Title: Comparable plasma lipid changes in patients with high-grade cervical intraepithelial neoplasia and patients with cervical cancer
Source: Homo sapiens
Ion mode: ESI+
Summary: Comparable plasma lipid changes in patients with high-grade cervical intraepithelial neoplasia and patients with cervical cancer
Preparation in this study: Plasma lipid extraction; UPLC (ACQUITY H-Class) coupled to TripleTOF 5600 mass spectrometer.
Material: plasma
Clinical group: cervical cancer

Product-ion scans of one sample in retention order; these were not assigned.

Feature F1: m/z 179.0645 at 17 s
strong (>30%): 72.046 72.053 92.061 120.979 120.987 179.066
medium (5-30%): 59.054

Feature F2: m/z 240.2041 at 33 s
strong (>30%): 127.084 127.089 180.971 180.978 240.207
medium (5-30%): 84.080

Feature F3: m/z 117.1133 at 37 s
strong (>30%): 59.063 74.099 75.103 98.971 98.975 117.114
medium (5-30%): 54.992 55.019

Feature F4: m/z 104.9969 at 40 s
strong (>30%): 104.993
weak (<5%): 77.043

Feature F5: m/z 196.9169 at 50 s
strong (>30%): 196.915
medium (5-30%): 113.036 152.924 155.085
weak (<5%): 58.077 71.053 127.087 133.098 179.179

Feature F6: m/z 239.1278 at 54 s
strong (>30%): 163.072 163.076 239.129
medium (5-30%): 59.053 84.080 117.089 133.085 163.065 163.068 180.982

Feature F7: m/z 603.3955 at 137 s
strong (>30%): 545.330 545.336 545.346 545.363 603.393 603.400
medium (5-30%): 544.334 545.293 597.566

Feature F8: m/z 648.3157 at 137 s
strong (>30%): 648.311 648.318
medium (5-30%): 485.189 566.304 566.321 566.334 586.219 588.305

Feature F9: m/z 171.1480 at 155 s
strong (>30%): 171.147 171.150
medium (5-30%): 84.079 89.072
weak (<5%): 59.069 72.045

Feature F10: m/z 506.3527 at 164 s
strong (>30%): 506.353
medium (5-30%): 59.061 488.283 496.334 496.350

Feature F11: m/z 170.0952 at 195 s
strong (>30%): 170.093 170.096
medium (5-30%): 111.096
weak (<5%): 68.050 92.051 93.055 111.090 128.061 153.108

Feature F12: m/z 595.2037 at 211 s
strong (>30%): 595.196 595.203 595.209
medium (5-30%): 59.061 533.138 560.482
weak (<5%): 58.899 317.119 391.358

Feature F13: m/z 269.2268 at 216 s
strong (>30%): 269.225 269.227 269.230
medium (5-30%): 93.067 95.086 107.084 159.116 175.145 175.154 269.223

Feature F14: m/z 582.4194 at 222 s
strong (>30%): 524.350 524.362 524.372 524.379 582.411 582.421 582.428
medium (5-30%): 458.793 524.333 524.395

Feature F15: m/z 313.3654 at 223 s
strong (>30%): 313.363
medium (5-30%): 212.140 239.091 246.233 296.261

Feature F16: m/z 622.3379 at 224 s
strong (>30%): 622.340 622.347
weak (<5%): 282.056 447.219 540.884 545.221 560.094 560.790 562.032 562.812

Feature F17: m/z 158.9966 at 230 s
strong (>30%): 98.971 98.975 98.978
medium (5-30%): 54.989 97.002 99.980 158.995

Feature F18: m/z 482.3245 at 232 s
strong (>30%): 341.297 341.305 341.315 465.369 465.384 482.321
medium (5-30%): 341.287

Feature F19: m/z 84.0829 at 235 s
strong (>30%): 84.080 84.082 84.086
medium (5-30%): 84.041 84.055

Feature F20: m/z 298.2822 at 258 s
strong (>30%): 298.278 298.283
medium (5-30%): 59.060 150.137 248.239 248.244 256.963 266.250 266.257 281.164

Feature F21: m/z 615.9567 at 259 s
strong (>30%): 615.959
medium (5-30%): 606.941 607.411 607.429 607.439 607.944

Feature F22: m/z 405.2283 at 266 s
strong (>30%): 405.230
medium (5-30%): 323.221 364.251
weak (<5%): 69.078 396.796

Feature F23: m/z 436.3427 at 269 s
strong (>30%): 391.280 391.285 436.344
medium (5-30%): 149.028 261.140 279.158 391.296 419.365 419.371 419.379

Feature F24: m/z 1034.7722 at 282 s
strong (>30%): 1034.760 1034.774 1034.788
weak (<5%): 766.840 1012.848 1023.678 1024.826 1026.297

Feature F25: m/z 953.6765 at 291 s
strong (>30%): 953.663 953.676 953.689
medium (5-30%): 662.868 669.501 730.864 812.750 838.181 848.196 849.740

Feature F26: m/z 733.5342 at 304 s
strong (>30%): 733.533
weak (<5%): 396.901 524.816 565.793 592.531 609.918 613.087 636.975 641.383 645.845

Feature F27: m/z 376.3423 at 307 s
strong (>30%): 341.300 341.310 359.309 359.317 376.339
medium (5-30%): 57.070 267.265 341.292

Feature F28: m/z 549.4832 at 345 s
strong (>30%): 540.904 549.475 549.482 549.488

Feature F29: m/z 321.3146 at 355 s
strong (>30%): 321.317
medium (5-30%): 97.104 303.308

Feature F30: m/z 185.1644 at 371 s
strong (>30%): 84.084 126.092 185.163 185.167
medium (5-30%): 84.080 126.089

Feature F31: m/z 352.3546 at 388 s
strong (>30%): 352.356
medium (5-30%): 59.061 74.094 74.100

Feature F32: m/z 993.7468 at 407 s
strong (>30%): 993.742 993.760
weak (<5%): 974.175 974.929 976.712 990.675 990.751 991.356

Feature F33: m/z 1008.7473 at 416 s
strong (>30%): 1008.745 1008.759
medium (5-30%): 408.123 946.756

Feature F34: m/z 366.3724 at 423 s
strong (>30%): 88.111 88.114 366.368 366.373
medium (5-30%): 349.352
weak (<5%): 57.075

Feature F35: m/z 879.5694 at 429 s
strong (>30%): 879.557 879.574
weak (<5%): 59.062 184.073 185.061 765.760 774.806 787.050 791.885

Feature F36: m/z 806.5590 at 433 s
strong (>30%): 806.559
medium (5-30%): 661.475
weak (<5%): 132.139 184.069 671.557 674.831 684.744 686.779 702.796 718.809

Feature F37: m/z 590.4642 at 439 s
strong (>30%): 590.458 590.468
medium (5-30%): 59.063 505.886
weak (<5%): 59.059 504.174 504.927 507.228 528.833 537.410

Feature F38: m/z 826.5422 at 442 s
strong (>30%): 549.501 826.531 826.547
medium (5-30%): 549.468 549.481 549.491 809.495 809.507 809.515 809.523

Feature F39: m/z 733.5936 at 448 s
strong (>30%): 675.517 675.525 675.539 675.550 675.561 733.601
medium (5-30%): 672.733 675.510

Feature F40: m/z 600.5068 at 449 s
strong (>30%): 600.509
weak (<5%): 59.068 118.069 495.017 497.100 512.835 515.725 537.964 538.905 539.210

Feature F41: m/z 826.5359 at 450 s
strong (>30%): 549.492 826.528 826.540
medium (5-30%): 549.465 549.502 722.850 809.491 809.503 809.519

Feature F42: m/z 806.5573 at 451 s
strong (>30%): 806.547 806.559
weak (<5%): 59.070 184.074

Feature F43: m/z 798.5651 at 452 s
strong (>30%): 798.557 798.565 798.573
weak (<5%): 184.067

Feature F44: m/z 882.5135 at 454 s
strong (>30%): 882.512 882.520
weak (<5%): 184.076

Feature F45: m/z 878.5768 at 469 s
strong (>30%): 601.510 601.524 861.527 861.548 861.556 878.568 878.580 878.589
medium (5-30%): 861.572

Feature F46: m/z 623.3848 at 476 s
strong (>30%): 623.376 623.384
medium (5-30%): 567.316 570.562

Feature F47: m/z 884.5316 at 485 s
strong (>30%): 884.519 884.536 884.544
medium (5-30%): 86.108 802.534 807.578

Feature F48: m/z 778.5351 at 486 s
strong (>30%): 778.537 778.545
medium (5-30%): 207.988 728.116 776.103 776.146
weak (<5%): 283.691 719.431 720.500 725.530

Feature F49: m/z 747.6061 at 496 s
strong (>30%): 689.532 689.551 689.562 689.569 747.596 747.608
medium (5-30%): 689.518 689.584 689.595

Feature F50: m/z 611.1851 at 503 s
strong (>30%): 611.185 611.192
medium (5-30%): 356.063
weak (<5%): 59.069 105.074 362.829 372.097 462.870 473.321 504.886

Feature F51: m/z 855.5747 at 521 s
strong (>30%): 578.510 578.523 838.540 855.568 855.576
medium (5-30%): 578.533 578.540 838.552 838.577

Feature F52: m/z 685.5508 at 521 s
strong (>30%): 570.541 570.551 570.558 685.553
medium (5-30%): 570.528 668.510

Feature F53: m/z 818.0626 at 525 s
strong (>30%): 806.554 806.562 806.574 806.582 807.545 807.561 807.569 807.577 807.593 818.062

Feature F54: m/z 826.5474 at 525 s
strong (>30%): 826.530 826.542 826.554 826.571
medium (5-30%): 826.026 826.497 826.583 826.591 827.034 827.042

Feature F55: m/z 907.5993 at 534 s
strong (>30%): 630.546 806.541 890.558 890.567 907.593 907.610
medium (5-30%): 629.539

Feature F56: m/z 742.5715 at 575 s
strong (>30%): 742.575
medium (5-30%): 601.510 601.527
weak (<5%): 601.492

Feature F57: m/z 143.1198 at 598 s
strong (>30%): 143.116 143.120
medium (5-30%): 59.068 82.994 84.077 101.006 101.010 101.013 101.105 101.108

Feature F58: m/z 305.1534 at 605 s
strong (>30%): 305.154
medium (5-30%): 84.923 111.120 114.060 199.170 200.169 200.979 222.112 222.972 226.998

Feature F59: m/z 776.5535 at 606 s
strong (>30%): 776.551
medium (5-30%): 635.537 718.551 718.566

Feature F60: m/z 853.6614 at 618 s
strong (>30%): 795.582 795.594 795.602 795.610 795.618 853.649 853.661

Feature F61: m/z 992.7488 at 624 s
strong (>30%): 992.739 992.761
medium (5-30%): 834.581 834.601 834.622

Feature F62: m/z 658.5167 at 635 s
strong (>30%): 641.511 658.509 658.517 658.524
medium (5-30%): 131.084 337.268 623.482 623.517 641.525

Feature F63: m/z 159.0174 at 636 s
strong (>30%): 98.973 98.976
weak (<5%): 54.983 57.936 71.026 72.045 75.063 97.991

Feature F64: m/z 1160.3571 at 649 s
strong (>30%): 1160.348 1160.367
weak (<5%): 764.570 1156.698

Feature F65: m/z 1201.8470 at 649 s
strong (>30%): 1201.833 1201.848 1201.863
medium (5-30%): 1179.815 1180.330 1180.344

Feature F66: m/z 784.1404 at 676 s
strong (>30%): 184.071

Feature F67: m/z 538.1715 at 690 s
strong (>30%): 538.164 538.170
medium (5-30%): 281.051 417.039 505.102 521.129 521.145 536.484
weak (<5%): 84.080

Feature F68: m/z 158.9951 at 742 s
strong (>30%): 98.975 98.978
medium (5-30%): 98.970 158.991 158.995 158.998

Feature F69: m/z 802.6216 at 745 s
strong (>30%): 802.618 802.630
medium (5-30%): 184.074 714.919 715.165 728.615 729.290 731.180 740.747 742.528

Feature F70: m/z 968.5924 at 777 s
strong (>30%): 968.582 968.590 968.599
medium (5-30%): 789.595 789.627 847.652 908.587

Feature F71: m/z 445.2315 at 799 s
strong (>30%): 445.231
medium (5-30%): 59.062 59.068 185.117 316.254 341.018 428.391 429.076

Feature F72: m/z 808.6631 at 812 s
strong (>30%): 808.659 808.675
medium (5-30%): 628.591 628.612 773.602 773.673 790.636 790.644 790.652 790.668

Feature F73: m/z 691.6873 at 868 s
strong (>30%): 691.679 691.686 691.698
medium (5-30%): 301.154 413.259 413.277

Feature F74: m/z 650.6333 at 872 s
strong (>30%): 632.607 632.617 632.624 632.635 632.646 650.626 650.633 650.640
medium (5-30%): 632.596 632.656

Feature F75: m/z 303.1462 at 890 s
strong (>30%): 303.146
medium (5-30%): 87.057 220.964 242.985 285.089

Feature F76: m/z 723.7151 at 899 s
strong (>30%): 723.711 723.718
medium (5-30%): 59.064 59.069

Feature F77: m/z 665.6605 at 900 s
strong (>30%): 647.641 647.648 647.662 647.669 665.652 665.660
medium (5-30%): 647.616 647.626

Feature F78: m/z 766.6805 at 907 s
strong (>30%): 766.673 766.685
medium (5-30%): 493.417 495.428 523.463 548.471

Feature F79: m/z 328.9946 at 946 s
strong (>30%): 98.985 174.990 176.986 250.991 252.987 252.992 252.996 328.995
medium (5-30%): 174.982

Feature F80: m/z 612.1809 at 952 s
strong (>30%): 612.177
medium (5-30%): 357.049 595.484

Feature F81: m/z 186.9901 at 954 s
strong (>30%): 169.963 169.971 186.992
medium (5-30%): 88.025 104.990 104.993 127.954 127.958 145.091 145.099

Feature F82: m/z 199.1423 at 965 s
strong (>30%): 98.974 111.116 111.119 158.008 158.011 158.015 199.145
medium (5-30%): 69.071 157.098 179.026

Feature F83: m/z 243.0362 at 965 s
strong (>30%): 141.998 183.018 183.023 243.035
medium (5-30%): 59.062 141.993 165.992 165.999 183.029 184.988

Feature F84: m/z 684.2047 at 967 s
strong (>30%): 684.197 684.204
medium (5-30%): 429.079

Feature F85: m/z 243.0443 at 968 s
strong (>30%): 141.996 183.015 183.019 183.023 183.033 243.042 243.046
medium (5-30%): 141.991 142.001 187.144

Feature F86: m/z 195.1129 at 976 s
strong (>30%): 89.060 195.114
medium (5-30%): 89.058 97.996 111.056 116.965 133.083 133.088 163.072 177.103

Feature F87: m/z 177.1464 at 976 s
strong (>30%): 59.056 177.146 177.150
medium (5-30%): 59.047 59.061 101.094 101.097 149.020 149.027 159.139

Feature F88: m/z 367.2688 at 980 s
strong (>30%): 88.109 88.112 88.115 88.117 367.272
medium (5-30%): 83.061 88.121 89.114 89.116 89.119

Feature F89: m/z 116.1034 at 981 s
strong (>30%): 74.098
medium (5-30%): 72.084

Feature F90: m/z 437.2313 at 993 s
strong (>30%): 437.230 437.236
medium (5-30%): 181.020 377.124 377.184 379.209

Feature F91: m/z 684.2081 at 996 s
strong (>30%): 684.181 684.192 684.211 684.558 684.566 684.573
medium (5-30%): 683.960 684.532 684.551 684.588

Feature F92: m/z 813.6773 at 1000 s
strong (>30%): 813.613 813.633 813.641 813.649 813.661 813.673 813.681 813.693
medium (5-30%): 813.593 813.714

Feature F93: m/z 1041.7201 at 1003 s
strong (>30%): 1041.688 1041.697 1041.706 1041.720 1041.729 1041.738 1041.761
medium (5-30%): 1041.615 1041.770 1041.784

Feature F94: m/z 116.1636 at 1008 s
strong (>30%): 74.098
medium (5-30%): 72.081

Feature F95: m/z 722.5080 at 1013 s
strong (>30%): 722.390 722.466 722.485 722.497 722.516 722.527 722.538
medium (5-30%): 722.322 722.561 722.626

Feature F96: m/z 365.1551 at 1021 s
strong (>30%): 365.142 365.150 365.155 365.163
medium (5-30%): 365.099 365.112 365.185 365.215 365.263 365.296

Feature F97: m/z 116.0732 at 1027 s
strong (>30%): 74.098
weak (<5%): 72.082 88.112

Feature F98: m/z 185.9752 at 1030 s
strong (>30%): 167.962 167.965 185.971 185.975
medium (5-30%): 125.951 125.954 127.089 143.958 143.965 143.970

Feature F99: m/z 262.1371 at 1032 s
strong (>30%): 105.027 127.081 133.055 149.039 150.025 157.029 160.950 160.979 167.068 177.013

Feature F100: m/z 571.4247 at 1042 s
strong (>30%): 571.420 571.427
medium (5-30%): 562.921

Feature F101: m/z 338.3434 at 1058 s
strong (>30%): 59.065 321.319 338.341
medium (5-30%): 60.071 255.138 280.073

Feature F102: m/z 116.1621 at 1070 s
strong (>30%): 74.098
weak (<5%): 72.083

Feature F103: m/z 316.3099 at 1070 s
strong (>30%): 272.008 299.287 299.294 299.299
medium (5-30%): 256.961 281.250 299.260

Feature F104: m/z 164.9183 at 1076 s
strong (>30%): 164.918
medium (5-30%): 106.907
weak (<5%): 89.058 107.097 121.009 123.101 123.950 124.024 134.078 137.035

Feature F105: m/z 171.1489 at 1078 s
strong (>30%): 171.146 171.150
medium (5-30%): 72.048 89.069 89.072
weak (<5%): 57.033 58.068

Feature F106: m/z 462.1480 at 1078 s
strong (>30%): 429.084 429.093 429.099 445.109 445.115 445.121 445.127 462.146 462.152
medium (5-30%): 445.138

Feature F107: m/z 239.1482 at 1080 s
strong (>30%): 239.146 239.150
medium (5-30%): 89.060 133.081 133.088 155.091 177.110 197.096

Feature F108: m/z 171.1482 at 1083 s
strong (>30%): 171.144 171.150
medium (5-30%): 89.076
weak (<5%): 55.059

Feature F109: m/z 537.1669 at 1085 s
strong (>30%): 537.167
medium (5-30%): 281.052 282.048 504.098 520.123 520.129 520.139 535.495
weak (<5%): 128.965 520.326

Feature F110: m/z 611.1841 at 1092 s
strong (>30%): 611.185
medium (5-30%): 197.070 221.085 224.068 249.001 355.074 356.059 383.142 383.784 486.855

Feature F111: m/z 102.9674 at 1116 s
strong (>30%): 60.048 60.086 61.048 61.053 61.084 61.090 102.966
medium (5-30%): 58.979

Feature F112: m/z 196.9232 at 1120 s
strong (>30%): 113.036 152.922 155.077 155.082 196.925

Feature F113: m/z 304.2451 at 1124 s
strong (>30%): 111.119 113.062 199.168 287.142 287.149 287.218 304.244
medium (5-30%): 199.160

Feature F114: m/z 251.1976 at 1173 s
strong (>30%): 59.052 98.984 117.092 174.986 174.992 175.129
